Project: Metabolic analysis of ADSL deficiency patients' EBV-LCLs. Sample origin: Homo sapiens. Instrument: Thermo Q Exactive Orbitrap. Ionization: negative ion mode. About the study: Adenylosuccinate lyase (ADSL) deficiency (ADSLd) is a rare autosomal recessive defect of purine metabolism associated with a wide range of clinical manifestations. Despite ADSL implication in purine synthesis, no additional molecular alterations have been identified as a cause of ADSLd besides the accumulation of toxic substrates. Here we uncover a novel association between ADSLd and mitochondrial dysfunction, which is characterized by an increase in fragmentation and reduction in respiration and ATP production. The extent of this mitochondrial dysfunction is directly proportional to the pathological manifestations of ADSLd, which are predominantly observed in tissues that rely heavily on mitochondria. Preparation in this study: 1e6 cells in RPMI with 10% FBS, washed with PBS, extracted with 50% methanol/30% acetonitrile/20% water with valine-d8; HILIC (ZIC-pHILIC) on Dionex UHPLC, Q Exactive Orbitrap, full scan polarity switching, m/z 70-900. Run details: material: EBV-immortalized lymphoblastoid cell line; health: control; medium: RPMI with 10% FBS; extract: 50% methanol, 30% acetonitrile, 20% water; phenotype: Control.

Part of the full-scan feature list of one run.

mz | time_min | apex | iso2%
168.991 | 11.65 | 4.9e5 | -
300.049 | 11.65 | 3.8e5 | -
349.162 | 11.65 | 3.3e5 | -
263.039 | 11.65 | 2.6e5 | -
125.900 | 11.65 | 2.6e5 | -
221.012 | 11.65 | 1.9e5 | -
239.077 | 11.65 | 1.0e5 | -
285.021 | 11.65 | 8.3e4 | -
126.056 | 11.65 | 6.9e4 | -
211.098 | 11.65 | 6.9e4 | -
97.030 | 11.65 | 6.2e4 | -
92.996 | 11.65 | 5.9e4 | -
215.033 | 11.67 | 9.1e5 | 31
99.009 | 11.67 | 2.9e5 | -
136.991 | 11.67 | 2.9e5 | -
219.049 | 11.67 | 1.4e5 | -
78.959 | 11.67 | 1.3e5 | -
712.041 | 11.67 | 8.2e4 | -
392.566 | 11.70 | 4.3e5 | -
87.009 | 11.70 | 3.7e5 | -
225.062 | 11.70 | 3.2e5 | -
222.062 | 11.70 | 2.0e5 | -
188.093 | 11.70 | 2.0e5 | -
278.982 | 11.70 | 1.5e5 | -
235.014 | 11.70 | 1.2e5 | -
245.028 | 11.70 | 1.1e5 | -
246.968 | 11.70 | 8.7e4 | -
194.997 | 11.70 | 8.1e4 | -
166.996 | 11.70 | 7.9e4 | -
99.020 | 11.70 | 6.9e4 | -
258.982 | 11.72 | 5.3e5 | -
650.040 | 11.72 | 5.0e5 | -
134.047 | 11.72 | 4.9e5 | -
417.189 | 11.72 | 4.7e5 | -
639.049 | 11.72 | 2.1e5 | -
672.022 | 11.72 | 1.8e5 | -
628.559 | 11.72 | 1.6e5 | -
199.007 | 11.72 | 1.5e5 | -
644.025 | 11.72 | 1.1e5 | -
192.018 | 11.72 | 1.1e5 | -
167.002 | 11.72 | 1.0e5 | -
207.051 | 11.72 | 8.9e4 | -
756.004 | 11.72 | 8.0e4 | -
636.041 | 11.72 | 7.1e4 | -
227.129 | 11.72 | 6.4e4 | -
244.119 | 11.72 | 5.9e4 | -
123.902 | 11.74 | 7.0e5 | -
111.020 | 11.74 | 2.9e5 | -
125.900 | 11.74 | 2.9e5 | -
232.010 | 11.74 | 1.8e5 | -
161.009 | 11.74 | 9.8e4 | -
215.093 | 11.74 | 9.7e4 | -
411.090 | 11.74 | 8.9e4 | -
140.986 | 11.74 | 7.6e4 | -
321.508 | 11.74 | 7.1e4 | -
162.049 | 11.74 | 6.7e4 | -
183.077 | 11.74 | 6.6e4 | -
144.030 | 11.74 | 6.1e4 | -
238.128 | 11.76 | 2.7e5 | -
219.187 | 11.76 | 1.1e5 | -
273.039 | 11.78 | 1.1e5 | -
371.067 | 11.78 | 5.7e4 | -
613.141 | 11.80 | 4.6e5 | -
76.970 | 11.80 | 3.8e5 | -
202.072 | 11.80 | 2.2e5 | -
177.041 | 11.80 | 1.9e5 | -
124.040 | 11.80 | 1.4e5 | -
110.000 | 11.80 | 6.4e4 | -
122.968 | 11.82 | 1.5e5 | -
206.950 | 11.82 | 1.0e5 | -
140.978 | 11.82 | 8.5e4 | -
208.935 | 11.82 | 8.3e4 | -
312.915 | 11.82 | 6.8e4 | -
155.947 | 11.82 | 6.2e4 | -
116.929 | 11.84 | 8.2e5 | -
78.919 | 11.84 | 2.6e5 | -
134.961 | 11.84 | 1.1e5 | -
233.078 | 11.84 | 1.0e5 | -
174.955 | 11.86 | 3.2e5 | -
125.900 | 11.86 | 1.9e5 | -
254.882 | 11.86 | 1.5e5 | -
334.897 | 11.86 | 1.4e5 | -
262.908 | 11.86 | 1.1e5 | -
328.880 | 11.86 | 9.5e4 | -
219.165 | 11.86 | 9.5e4 | -
112.052 | 11.86 | 9.1e4 | -
400.869 | 11.86 | 7.8e4 | -
180.813 | 11.86 | 7.2e4 | -
180.067 | 11.86 | 6.0e4 | -
173.958 | 11.88 | 5.1e5 | -
162.960 | 11.88 | 5.0e5 | -
228.932 | 11.88 | 3.8e5 | -
156.943 | 11.88 | 2.8e5 | -
184.968 | 11.88 | 2.8e5 | -
369.022 | 11.88 | 1.6e5 | -
178.815 | 11.88 | 1.5e5 | -
294.904 | 11.88 | 1.5e5 | -
222.915 | 11.88 | 1.4e5 | -
176.817 | 11.88 | 1.1e5 | -
233.924 | 11.88 | 9.9e4 | -
222.765 | 11.88 | 8.5e4 | -
224.763 | 11.88 | 7.5e4 | -
394.851 | 11.88 | 7.1e4 | -
94.984 | 11.88 | 7.1e4 | -
391.004 | 11.88 | 6.5e4 | -
268.925 | 11.88 | 6.0e4 | -
154.947 | 11.91 | 7.1e5 | -
232.925 | 11.91 | 5.9e5 | -
143.916 | 11.91 | 8.7e4 | -
234.922 | 11.91 | 7.3e4 | -
310.903 | 11.91 | 6.7e4 | -
195.906 | 11.93 | 2.4e5 | -
272.884 | 11.93 | 2.4e5 | -
201.986 | 11.93 | 1.6e5 | -
267.958 | 11.93 | 1.6e5 | -
146.966 | 11.93 | 1.4e5 | -
307.951 | 11.93 | 1.2e5 | -
192.911 | 11.93 | 9.7e4 | -
117.929 | 11.93 | 8.8e4 | -
83.036 | 11.93 | 7.1e4 | -
373.923 | 11.93 | 6.0e4 | -
235.954 | 11.95 | 2.4e5 | -
161.994 | 11.95 | 1.8e5 | -
313.931 | 11.95 | 9.6e4 | -
180.004 | 11.95 | 7.5e4 | -
196.903 | 11.95 | 7.5e4 | -
173.016 | 11.95 | 6.5e4 | -
78.959 | 11.97 | 6.3e5 | -
140.919 | 11.97 | 1.6e5 | -
224.916 | 11.97 | 1.5e5 | -
142.917 | 11.97 | 1.5e5 | -
217.989 | 11.97 | 1.0e5 | -
181.014 | 11.97 | 7.6e4 | -
223.994 | 11.97 | 7.1e4 | -
264.909 | 11.97 | 7.0e4 | -
219.062 | 11.97 | 6.9e4 | -
118.918 | 11.97 | 6.2e4 | -
281.031 | 11.97 | 6.1e4 | -
252.925 | 11.99 | 3.2e5 | -
158.944 | 11.99 | 2.8e5 | -
172.025 | 11.99 | 1.9e5 | -
194.997 | 11.99 | 1.6e5 | -
163.025 | 11.99 | 1.3e5 | -
111.009 | 11.99 | 1.1e5 | -
260.893 | 11.99 | 8.1e4 | -
241.218 | 11.99 | 5.9e4 | -
96.960 | 12.01 | 6.3e5 | -
229.012 | 12.01 | 2.6e5 | -
259.971 | 12.01 | 2.0e5 | -
164.986 | 12.01 | 1.6e5 | -
198.992 | 12.01 | 1.0e5 | -
168.981 | 12.01 | 9.7e4 | -
357.948 | 12.01 | 8.2e4 | -
197.895 | 12.03 | 4.4e5 | -
178.884 | 12.03 | 2.1e5 | -
71.014 | 12.03 | 2.0e5 | -
326.989 | 12.03 | 1.1e5 | -
154.966 | 12.03 | 8.7e4 | -
272.948 | 12.03 | 8.6e4 | -
114.056 | 12.05 | 8.4e5 | -
237.989 | 12.05 | 6.2e5 | -
125.900 | 12.05 | 1.9e5 | -
164.957 | 12.05 | 1.3e5 | -
198.893 | 12.05 | 1.1e5 | -
335.967 | 12.05 | 8.1e4 | -
448.005 | 12.08 | 2.5e5 | -
728.796 | 12.08 | 1.4e5 | -
216.916 | 12.08 | 1.2e5 | -
322.045 | 12.10 | 6.5e5 | -
643.960 | 12.10 | 1.4e5 | -
132.993 | 12.10 | 1.4e5 | -
545.982 | 12.10 | 1.1e5 | -
167.852 | 12.12 | 3.6e5 | -
420.022 | 12.12 | 2.3e5 | -
804.792 | 12.12 | 1.9e5 | -
78.956 | 12.12 | 1.6e5 | -
96.979 | 12.14 | 7.9e5 | -
71.014 | 12.14 | 5.9e5 | -
169.850 | 12.14 | 5.2e5 | -
134.061 | 12.14 | 2.8e5 | -
621.977 | 12.14 | 2.7e5 | -
719.956 | 12.14 | 1.5e5 | -
72.993 | 12.14 | 1.5e5 | -
316.869 | 12.14 | 1.4e5 | -
96.942 | 12.14 | 1.3e5 | -
91.988 | 12.14 | 6.4e4 | -
87.009 | 12.16 | 4.1e5 | -
608.837 | 12.16 | 4.1e5 | -
194.973 | 12.16 | 2.1e5 | -
154.087 | 12.16 | 1.8e5 | -
684.832 | 12.16 | 1.8e5 | -
194.917 | 12.16 | 1.7e5 | -
259.023 | 12.18 | 8.0e5 | -
586.855 | 12.18 | 4.5e5 | -
85.030 | 12.18 | 3.6e5 | -
357.000 | 12.18 | 3.4e5 | -
136.950 | 12.18 | 2.1e5 | -
335.880 | 12.18 | 1.4e5 | -
194.954 | 12.20 | 4.6e5 | -
195.951 | 12.20 | 2.8e5 | -
